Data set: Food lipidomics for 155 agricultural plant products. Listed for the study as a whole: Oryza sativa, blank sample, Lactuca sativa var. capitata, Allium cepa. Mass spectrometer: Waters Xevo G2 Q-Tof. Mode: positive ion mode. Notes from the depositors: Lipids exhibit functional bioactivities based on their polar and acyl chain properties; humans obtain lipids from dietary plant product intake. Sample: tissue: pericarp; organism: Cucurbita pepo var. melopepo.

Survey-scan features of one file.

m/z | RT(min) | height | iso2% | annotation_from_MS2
171.150 | 0.35 | 2.2e3 | - |
227.155 | 0.36 | 1.9e3 | - |
225.145 | 0.38 | 3.4e3 | - |
283.156 | 0.47 | 2.3e3 | - |
199.182 | 0.49 | 1.8e3 | - |
197.003 | 0.61 | 1.5e3 | - |
269.202 | 0.62 | 3.0e4 | - | C18H24N2 [M+H]+
225.197 | 0.62 | 6.5e3 | - |
184.101 | 0.62 | 1.7e3 | - |
185.108 | 0.64 | 2.1e3 | - |
270.205 | 0.65 | 6.7e3 | - |
227.065 | 0.75 | 9.4e3 | 7 |
267.186 | 0.79 | 8.0e4 | - | C18H23N2+
268.192 | 0.79 | 3.2e4 | - |
324.235 | 0.88 | 2.9e3 | - |
227.165 | 0.90 | 2.4e3 | - |
452.321 | 0.93 | 2.5e4 | - | C22H46NO8+
453.324 | 0.98 | 6.4e3 | - |
435.295 | 0.98 | 4.0e3 | 7 |
294.206 | 1.00 | 1.7e3 | - |
221.119 | 1.02 | 1.8e3 | - |
452.311 | 1.05 | 3.0e3 | - |
161.065 | 1.22 | 1.9e3 | - |
309.119 | 1.22 | 8.1e3 | 9 |
310.122 | 1.23 | 1.5e3 | - |
105.002 | 1.24 | 2.4e3 | - |
279.158 | 1.27 | 1.7e3 | - |
265.144 | 1.28 | 1.5e3 | - |
316.285 | 1.29 | 1.3e4 | - |
205.087 | 1.29 | 1.5e3 | - |
149.024 | 1.30 | 3.2e3 | - |
281.166 | 1.33 | 3.3e3 | - |
280.264 | 1.35 | 4.2e3 | - |
298.274 | 1.36 | 4.1e3 | 6 |
519.328 | 1.36 | 2.1e3 | - |
518.324 | 1.39 | 8.0e3 | - |
537.306 | 1.48 | 1.6e3 | - |
353.269 | 1.49 | 4.6e3 | - |
318.300 | 1.51 | 4.5e3 | - |
409.273 | 1.51 | 2.0e3 | - |
532.350 | 1.51 | 2.7e3 | - |
332.961 | 1.52 | 1.8e3 | - |
342.300 | 1.66 | 1.1e4 | - |
520.339 | 1.67 | 3.6e3 | - |
618.429 | 1.71 | 2.0e3 | - |
326.379 | 1.73 | 2.6e3 | - |
274.160 | 1.76 | 7.7e3 | - |
340.394 | 1.76 | 1.5e3 | - |
505.324 | 1.77 | 3.9e3 | - |
504.324 | 1.78 | 1.2e4 | 5 |
487.297 | 1.78 | 6.6e3 | 6 |
228.233 | 1.81 | 1.9e4 | 2 | C14H30NO+
958.267 | 1.85 | 3.2e3 | - |
958.017 | 1.85 | 2.8e3 | - |
1276.680 | 1.85 | 1.8e3 | - |
496.339 | 1.90 | 1.5e4 | - | LPC 16:0, C24H50NO7P [M+H]+
454.291 | 1.91 | 5.8e3 | 3 |
344.317 | 1.91 | 1.7e3 | - |
393.277 | 1.96 | 3.0e3 | - |
319.284 | 1.96 | 1.5e3 | - |
353.268 | 1.97 | 3.5e4 | - |
261.221 | 1.97 | 1.3e4 | - |
375.252 | 1.97 | 1.0e4 | 3 |
370.294 | 1.97 | 6.3e3 | - |
335.257 | 1.97 | 4.6e3 | - |
243.211 | 1.97 | 3.4e3 | - |
274.159 | 1.97 | 1.9e3 | - |
391.226 | 1.97 | 1.4e3 | - |
601.420 | 2.03 | 1.5e3 | - |
618.427 | 2.03 | 4.1e3 | - |
619.433 | 2.03 | 3.7e3 | 11 |
620.432 | 2.03 | 1.5e3 | - |
285.220 | 2.08 | 1.6e3 | - |
242.248 | 2.09 | 3.4e3 | - |
618.422 | 2.13 | 2.4e3 | - |
629.259 | 2.14 | 1.7e3 | - |
383.315 | 2.14 | 1.0e4 | - |
566.380 | 2.17 | 1.2e5 | 7 |
355.285 | 2.25 | 3.0e3 | - |
377.267 | 2.25 | 1.8e3 | - |
263.236 | 2.26 | 5.1e3 | - |
355.282 | 2.26 | 3.9e3 | - |
337.272 | 2.26 | 2.3e3 | - |
377.264 | 2.26 | 2.2e3 | - |
315.252 | 2.28 | 4.9e4 | 4 |
241.180 | 2.28 | 4.9e3 | - |
301.237 | 2.28 | 4.4e3 | - |
259.191 | 2.28 | 4.0e3 | - |
593.278 | 2.32 | 1.5e3 | - |
511.518 | 2.35 | 1.2e4 | - | C32H67N2O2+
618.426 | 2.35 | 2.5e3 | - |
256.263 | 2.36 | 9.4e4 | - |
524.369 | 2.39 | 2.4e3 | - |
565.397 | 2.40 | 2.2e3 | - |
583.413 | 2.48 | 3.4e4 | 10 |
565.403 | 2.48 | 9.9e3 | - |
603.428 | 2.48 | 7.7e3 | - |
331.284 | 2.48 | 5.9e3 | - |
313.273 | 2.48 | 4.2e3 | - |
181.123 | 2.48 | 3.6e3 | - |
282.279 | 2.48 | 1.6e3 | - |
1157.669 | 2.51 | 4.7e3 | - |
270.279 | 2.53 | 2.4e3 | - |
601.422 | 2.54 | 9.3e4 | - |
600.416 | 2.54 | 7.8e4 | - |
599.408 | 2.54 | 2.7e3 | - |
308.294 | 2.57 | 3.2e3 | - |
282.221 | 2.63 | 3.6e4 | - |
601.422 | 2.69 | 2.2e5 | 10 | C40H57O4+
583.414 | 2.69 | 2.1e4 | - |
491.350 | 2.69 | 2.1e3 | - |
1072.552 | 2.69 | 1.6e3 | - |
221.153 | 2.69 | 1.5e3 | - |
599.414 | 2.72 | 1.6e3 | - |
599.406 | 2.75 | 1.9e3 | - |
810.522 | 2.77 | 1.7e3 | 17 |
804.541 | 2.77 | 1.6e3 | - |
284.294 | 2.79 | 8.4e4 | 2 |
762.485 | 2.79 | 2.3e3 | - |
228.194 | 2.83 | 1.9e3 | - |
584.419 | 2.84 | 1.1e4 | - |
433.795 | 2.88 | 5.1e3 | - |
848.578 | 2.89 | 7.2e3 | 15 |
806.535 | 2.89 | 5.0e3 | - |
310.308 | 2.89 | 4.8e3 | - |
589.414 | 2.91 | 1.5e3 | - |
818.545 | 2.91 | 1.4e3 | - |
824.550 | 2.94 | 8.0e3 | 12 |
808.554 | 2.94 | 2.7e3 | - |
829.502 | 2.94 | 2.0e3 | - |
359.314 | 2.94 | 1.7e3 | - |
611.464 | 2.95 | 2.9e3 | - |
773.517 | 2.95 | 2.7e3 | - |
808.566 | 2.95 | 2.2e3 | - |
813.517 | 2.96 | 2.2e3 | - |
379.263 | 2.96 | 1.5e3 | - |
590.435 | 2.98 | 1.5e3 | - |
601.422 | 3.01 | 6.3e4 | 8 |
600.416 | 3.01 | 5.4e4 | - |
794.542 | 3.01 | 1.7e3 | - |
427.357 | 3.01 | 1.5e3 | - |
850.595 | 3.06 | 2.5e3 | - |
599.406 | 3.06 | 2.4e3 | - |
434.804 | 3.06 | 1.8e3 | - |
391.283 | 3.10 | 4.4e4 | 4 |
585.428 | 3.10 | 2.1e4 | 9 |
149.023 | 3.10 | 1.1e4 | - |
167.033 | 3.10 | 6.9e3 | - |
279.157 | 3.10 | 5.9e3 | - |
209.078 | 3.10 | 3.0e3 | - |
181.123 | 3.10 | 1.5e3 | - |
584.421 | 3.12 | 1.9e4 | - |
736.490 | 3.12 | 1.5e4 | 13 |
395.367 | 3.12 | 6.9e3 | - |
209.081 | 3.12 | 2.7e3 | - |
788.538 | 3.12 | 2.5e3 | - |
304.264 | 3.12 | 2.4e3 | - |
335.254 | 3.12 | 2.1e3 | - |
424.790 | 3.17 | 3.4e3 | - |
425.297 | 3.17 | 1.8e3 | - |
808.551 | 3.18 | 5.9e3 | - |
848.579 | 3.18 | 4.3e3 | - |
809.565 | 3.18 | 3.1e3 | - |
181.121 | 3.18 | 2.2e3 | - |
756.521 | 3.18 | 1.4e3 | - |
856.523 | 3.20 | 5.8e4 | 21 | SQDG 36:6, C45H74O12S [M+NH4]+
430.800 | 3.20 | 6.5e3 | - |
784.547 | 3.22 | 2.6e4 | - |
826.595 | 3.22 | 1.6e4 | 18 |
580.456 | 3.22 | 4.4e3 | - |
422.803 | 3.22 | 4.3e3 | - |
312.325 | 3.24 | 3.0e4 | - |
409.778 | 3.24 | 3.6e3 | - |
339.269 | 3.24 | 3.3e3 | - |
533.383 | 3.24 | 2.1e3 | - |
592.456 | 3.27 | 3.5e4 | 8 | C35H62NO6+
575.430 | 3.27 | 1.9e4 | - |
395.367 | 3.27 | 1.8e4 | - |
322.266 | 3.27 | 1.7e3 | - |
640.510 | 3.27 | 1.6e3 | - |
738.506 | 3.32 | 2.2e4 | - | C41H72NO8P [M+H]+
772.554 | 3.32 | 2.0e3 | - |
425.803 | 3.32 | 1.6e3 | - |
594.471 | 3.34 | 4.1e4 | - | C35H64NO6+
338.340 | 3.34 | 3.3e4 | - |
397.382 | 3.34 | 2.3e4 | - |
577.446 | 3.34 | 2.2e4 | - |
808.537 | 3.34 | 1.6e3 | - |
858.540 | 3.37 | 2.3e4 | - |
755.523 | 3.37 | 1.2e4 | - |
322.270 | 3.37 | 2.9e3 | - |
806.526 | 3.37 | 2.2e3 | - |
392.771 | 3.37 | 1.5e3 | - |
567.417 | 3.43 | 1.2e4 | - |
1089.783 | 3.43 | 4.7e3 | - |
1089.612 | 3.43 | 4.5e3 | - |
1090.115 | 3.43 | 2.9e3 | - |
1307.341 | 3.43 | 2.0e3 | - |
1090.288 | 3.43 | 1.7e3 | - |
551.422 | 3.44 | 4.8e5 | 10 |
568.425 | 3.44 | 9.9e4 | - |
569.430 | 3.44 | 7.5e4 | 7 |
953.565 | 3.44 | 1.1e4 | - |
533.413 | 3.44 | 9.3e3 | - |
459.361 | 3.44 | 8.7e3 | - |
175.147 | 3.44 | 5.0e3 | - |
419.314 | 3.44 | 2.7e3 | - |
333.255 | 3.44 | 2.0e3 | - |
135.117 | 3.44 | 1.9e3 | - |
411.304 | 3.44 | 1.8e3 | - |
283.205 | 3.44 | 1.8e3 | - |
613.422 | 3.46 | 1.2e4 | - |
193.158 | 3.46 | 3.6e3 | - |
724.489 | 3.50 | 9.8e4 | 11 | C40H71NO8P+
595.469 | 3.50 | 2.7e4 | - |
836.541 | 3.50 | 2.0e4 | - |
707.463 | 3.50 | 1.9e4 | - |
765.518 | 3.50 | 1.6e4 | - |
807.557 | 3.50 | 1.5e3 | - |
850.541 | 3.53 | 5.8e4 | - |
833.515 | 3.53 | 5.1e4 | - |
957.619 | 3.53 | 4.5e4 | - |
852.547 | 3.53 | 7.6e3 | - |
752.520 | 3.53 | 2.7e3 | - |
778.535 | 3.60 | 1.1e6 | 13 | C44H76NO8P [M+H]+
736.489 | 3.60 | 1.4e5 | 13 | PE 36:6, C41H70NO8P [M+H]+
777.509 | 3.60 | 1.4e3 | - |
762.527 | 3.64 | 8.1e4 | - | PG 34:3, C40H73O10P [M+NH4]+
573.486 | 3.64 | 7.2e4 | - |
745.501 | 3.64 | 5.0e4 | - | C40H73O10P [M+H]+
1487.016 | 3.64 | 1.7e4 | - |
764.533 | 3.64 | 1.1e4 | - |
1524.036 | 3.64 | 9.4e3 | - |
1472.000 | 3.64 | 2.8e3 | - |
726.507 | 3.68 | 6.7e4 | 24 | C40H73NO8P+
568.427 | 3.68 | 4.0e4 | 12 |
709.479 | 3.68 | 1.2e4 | - |
766.544 | 3.68 | 1.0e4 | - |
767.541 | 3.68 | 8.8e3 | - |
599.493 | 3.68 | 1.4e3 | - |
551.424 | 3.71 | 7.1e4 | 10 |
958.641 | 3.71 | 2.7e4 | - |
754.538 | 3.71 | 2.0e4 | - |
853.566 | 3.71 | 1.3e4 | - |
451.355 | 3.71 | 8.7e3 | - |
792.562 | 3.78 | 1.8e6 | 14 |
714.551 | 3.78 | 2.6e5 | - |
696.541 | 3.78 | 1.2e5 | - | C40H74NO8+
1477.040 | 3.78 | 3.6e4 | - |
335.257 | 3.78 | 2.3e4 | - |
1479.047 | 3.78 | 1.5e4 | - |
595.472 | 3.78 | 1.5e4 | - |
534.488 | 3.78 | 1.3e4 | - |
776.541 | 3.78 | 1.1e4 | - |
757.524 | 3.78 | 8.9e3 | - |
1555.087 | 3.78 | 5.1e3 | - |
616.492 | 3.78 | 4.3e3 | - |
1540.089 | 3.78 | 3.0e3 | - |
780.554 | 3.82 | 3.6e5 | - | C44H78NO8P [M+H]+
702.507 | 3.82 | 2.3e5 | 11 | C38H73NO8P+
573.487 | 3.82 | 9.0e4 | 29 |
685.480 | 3.82 | 5.6e4 | 10 |
739.511 | 3.82 | 4.5e4 | - |
1465.031 | 3.82 | 4.3e4 | - |
742.538 | 3.82 | 2.5e4 | 27 |
1467.043 | 3.82 | 1.8e4 | - |
785.562 | 3.82 | 9.8e3 | - |
700.491 | 3.82 | 9.7e3 | - |
765.546 | 3.82 | 8.1e3 | - |
748.519 | 3.82 | 4.8e3 | - |
1463.025 | 3.82 | 4.2e3 | - |
741.517 | 3.82 | 2.1e3 | - |
1450.028 | 3.82 | 1.9e3 | - |
934.638 | 3.86 | 7.9e4 | - |
429.372 | 3.86 | 2.6e4 | - |
768.560 | 3.86 | 1.9e4 | - |
728.522 | 3.86 | 1.5e4 | - |
784.562 | 3.86 | 9.9e3 | - |
599.502 | 3.86 | 3.5e3 | - |
1396.974 | 3.86 | 2.8e3 | - |
721.508 | 3.86 | 2.0e3 | - |
700.561 | 3.86 | 1.8e3 | - |
958.650 | 3.89 | 3.7e4 | - |
1441.033 | 3.89 | 1.7e4 | - |
717.570 | 3.89 | 1.0e4 | - |
1514.113 | 3.93 | 4.1e4 | - |
1479.071 | 3.93 | 2.3e4 | - |
756.772 | 3.93 | 3.3e3 | - |
757.414 | 3.93 | 2.3e3 | - |
756.554 | 3.96 | 2.0e6 | 11 | PC 34:3, C42H78NO8P [M+H]+
714.507 | 3.96 | 7.0e5 | 11 |
794.579 | 3.96 | 2.4e5 | - |
1428.013 | 3.96 | 8.7e4 | - |
1470.061 | 3.96 | 6.8e4 | 45 |
551.503 | 3.96 | 5.8e4 | - |
796.585 | 3.96 | 3.7e4 | - |
615.498 | 3.96 | 3.6e4 | - |
1491.058 | 3.96 | 1.7e4 | 46 |
1439.029 | 3.96 | 4.5e3 | - |
814.608 | 3.96 | 4.1e3 | - |
1443.049 | 4.00 | 2.7e4 | 37 |
1401.005 | 4.00 | 1.8e4 | 36 |
744.556 | 4.00 | 8.6e3 | - |
1496.075 | 4.00 | 7.4e3 | - |
777.547 | 4.00 | 3.8e3 | - |
1456.038 | 4.00 | 3.2e3 | - |
815.626 | 4.00 | 1.4e3 | - |
782.569 | 4.03 | 1.2e5 | - |
704.522 | 4.03 | 7.0e4 | 12 | C38H75NO8P+
740.525 | 4.03 | 4.2e4 | - |
575.503 | 4.03 | 2.8e4 | - |
577.516 | 4.03 | 9.3e3 | - |
688.499 | 4.03 | 7.8e3 | - |
766.560 | 4.03 | 5.1e3 | - |
934.649 | 4.07 | 8.9e4 | - |
755.529 | 4.07 | 3.8e3 | - |
785.576 | 4.07 | 3.5e3 | - |
690.509 | 4.11 | 6.0e3 | - |
413.798 | 4.11 | 2.3e3 | - |
826.598 | 4.11 | 2.3e3 | - |
685.477 | 4.11 | 1.8e3 | - |
913.689 | 4.11 | 1.6e3 | - |
770.575 | 4.14 | 3.8e5 | 14 |
591.497 | 4.14 | 7.0e4 | 4 |
730.536 | 4.14 | 6.6e4 | - | C40H77NO8P+
601.517 | 4.14 | 2.1e4 | 11 |
1471.077 | 4.14 | 2.1e4 | - |
808.585 | 4.14 | 1.6e4 | - |
728.520 | 4.14 | 8.1e3 | - |
754.553 | 4.14 | 3.6e3 | - |
1512.122 | 4.14 | 2.1e3 | - |
1468.063 | 4.14 | 1.5e3 | - |
1419.048 | 4.14 | 1.5e3 | - |
758.567 | 4.18 | 7.6e5 | 12 | PC 34:2, C42H80NO8P [M+H]+
1432.041 | 4.18 | 3.3e4 | - |
1474.087 | 4.18 | 2.2e4 | - |
551.501 | 4.18 | 1.3e4 | - |
1469.066 | 4.18 | 1.3e4 | - |
1516.135 | 4.18 | 7.5e3 | 14 |
1430.038 | 4.18 | 6.2e3 | - |
681.523 | 4.18 | 6.0e3 | - |
713.503 | 4.18 | 5.7e3 | - |
1379.014 | 4.18 | 4.3e3 | - |
713.530 | 4.18 | 1.8e3 | - |
716.520 | 4.21 | 3.6e5 | 12 | PE 34:2, C39H74NO8P [M+H]+
960.662 | 4.21 | 1.5e5 | 19 |
796.592 | 4.21 | 5.0e4 | 14 |
951.584 | 4.21 | 8.0e3 | - |
617.510 | 4.21 | 6.8e3 | - |
816.622 | 4.21 | 4.3e3 | - |
758.445 | 4.21 | 3.4e3 | - |
1496.085 | 4.21 | 3.0e3 | - |
706.535 | 4.24 | 1.3e4 | - |
577.516 | 4.24 | 9.7e3 | - |
965.613 | 4.24 | 4.4e3 | - |
689.510 | 4.24 | 2.5e3 | - |
1447.074 | 4.24 | 2.4e3 | - |
630.508 | 4.28 | 2.0e5 | 11 | DG 36:6, C39H64O5 [M+NH4]+
579.534 | 4.28 | 4.0e4 | - |
768.572 | 4.28 | 2.5e4 | - |
936.663 | 4.28 | 2.4e4 | - |
746.556 | 4.32 | 2.7e3 | - |
551.422 | 4.32 | 2.6e3 | - |
784.583 | 4.35 | 4.6e5 | 15 |
742.537 | 4.35 | 7.3e4 | 13 | PE 36:3, C41H76NO8P [M+H]+
430.378 | 4.35 | 3.9e4 | - |
429.370 | 4.35 | 1.5e4 | - |
842.640 | 4.35 | 5.4e3 | - |
826.591 | 4.35 | 1.7e3 | - |
772.589 | 4.39 | 4.9e4 | - |
810.600 | 4.39 | 1.6e4 | - |
734.569 | 4.39 | 6.8e3 | - |
313.273 | 4.39 | 2.2e3 | - |
603.533 | 4.39 | 2.2e3 | - |
962.677 | 4.42 | 3.3e4 | - |
812.614 | 4.42 | 2.1e4 | - | PC 38:3, C46H86NO8P [M+H]+
337.272 | 4.42 | 1.6e3 | - |
907.521 | 4.46 | 4.2e5 | 40 |
718.537 | 4.46 | 1.6e4 | 12 | PE 34:1, C39H76NO8P [M+H]+
906.513 | 4.46 | 9.9e3 | - |
569.432 | 4.46 | 2.6e3 | - |
568.423 | 4.46 | 2.0e3 | - |
761.587 | 4.49 | 2.0e4 | 5 |
619.527 | 4.53 | 1.3e4 | - |
814.555 | 4.53 | 1.5e3 | - |
798.607 | 4.57 | 8.5e4 | - |
632.524 | 4.57 | 7.6e4 | 9 | DG 36:5, C39H66O5 [M+NH4]+
800.613 | 4.57 | 1.2e4 | - |
594.510 | 4.57 | 5.7e3 | - |
803.564 | 4.57 | 5.3e3 | - |
335.255 | 4.57 | 2.4e3 | - |
579.531 | 4.57 | 1.7e3 | - |
673.544 | 4.57 | 1.5e3 | - |
744.553 | 4.60 | 1.8e4 | 12 |
988.701 | 4.60 | 3.6e3 | - |
598.491 | 4.60 | 1.5e3 | - |
786.599 | 4.63 | 1.0e5 | 14 | C44H85NO8P+
537.534 | 4.67 | 1.8e4 | - |
774.607 | 4.67 | 3.8e3 | 107 |
964.690 | 4.69 | 2.6e3 | - |
